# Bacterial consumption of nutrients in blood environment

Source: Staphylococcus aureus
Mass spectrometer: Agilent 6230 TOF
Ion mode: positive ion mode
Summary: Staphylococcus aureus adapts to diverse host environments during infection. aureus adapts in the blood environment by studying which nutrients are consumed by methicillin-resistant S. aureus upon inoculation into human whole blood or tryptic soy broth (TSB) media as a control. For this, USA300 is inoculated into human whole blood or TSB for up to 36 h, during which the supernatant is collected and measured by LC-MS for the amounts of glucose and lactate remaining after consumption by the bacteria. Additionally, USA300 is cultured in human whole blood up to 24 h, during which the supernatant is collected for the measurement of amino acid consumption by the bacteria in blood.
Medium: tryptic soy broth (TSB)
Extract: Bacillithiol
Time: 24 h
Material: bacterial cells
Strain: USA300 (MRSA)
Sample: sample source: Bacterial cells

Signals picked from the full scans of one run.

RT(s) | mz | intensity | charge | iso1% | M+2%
502 | 144.984 | 1.1e4 | - | - | -
502 | 247.097 | 8.6e3 | - | - | -
502 | 151.130 | 6.8e3 | - | - | -
502 | 322.196 | 6.6e3 | - | - | -
502 | 457.355 | 6.5e3 | - | - | -
502 | 115.087 | 6.4e3 | - | - | -
502 | 422.239 | 6.1e3 | - | - | -
502 | 655.034 | 5.9e3 | - | - | -
503 | 150.130 | 3.9e4 | - | - | -
503 | 143.077 | 7.5e3 | - | - | -
503 | 437.236 | 6.7e3 | - | - | -
504 | 88.076 | 4.2e4 | - | - | -
504 | 302.122 | 3.6e4 | 1 | 18 | -
504 | 521.177 | 1.1e4 | - | - | -
504 | 89.063 | 9.6e3 | - | - | -
504 | 267.152 | 5.9e3 | - | - | -
505 | 256.053 | 1.2e4 | - | - | -
505 | 499.196 | 1.0e4 | - | - | -
505 | 116.113 | 7.6e3 | - | - | -
506 | 240.115 | 1.9e4 | - | - | -
506 | 769.155 | 1.6e4 | - | - | -
506 | 711.096 | 1.6e4 | - | - | -
506 | 133.133 | 9.3e3 | - | - | -
506 | 69.044 | 9.2e3 | - | - | -
506 | 257.175 | 8.8e3 | - | - | -
506 | 266.164 | 7.6e3 | - | - | -
506 | 265.184 | 7.2e3 | - | - | -
506 | 87.056 | 7.1e3 | - | - | -
506 | 114.092 | 7.1e3 | - | - | -
506 | 416.052 | 7.1e3 | - | - | -
506 | 365.181 | 6.6e3 | - | - | -
506 | 215.132 | 6.3e3 | - | - | -
506 | 321.148 | 5.8e3 | - | - | -
507 | 131.118 | 2.1e4 | - | - | -
507 | 85.079 | 1.9e4 | - | - | -
507 | 241.116 | 1.4e4 | - | - | -
507 | 99.091 | 7.8e3 | - | - | -
507 | 346.050 | 6.8e3 | - | - | -
507 | 73.072 | 6.2e3 | - | - | -
507 | 164.015 | 6.0e3 | - | - | -
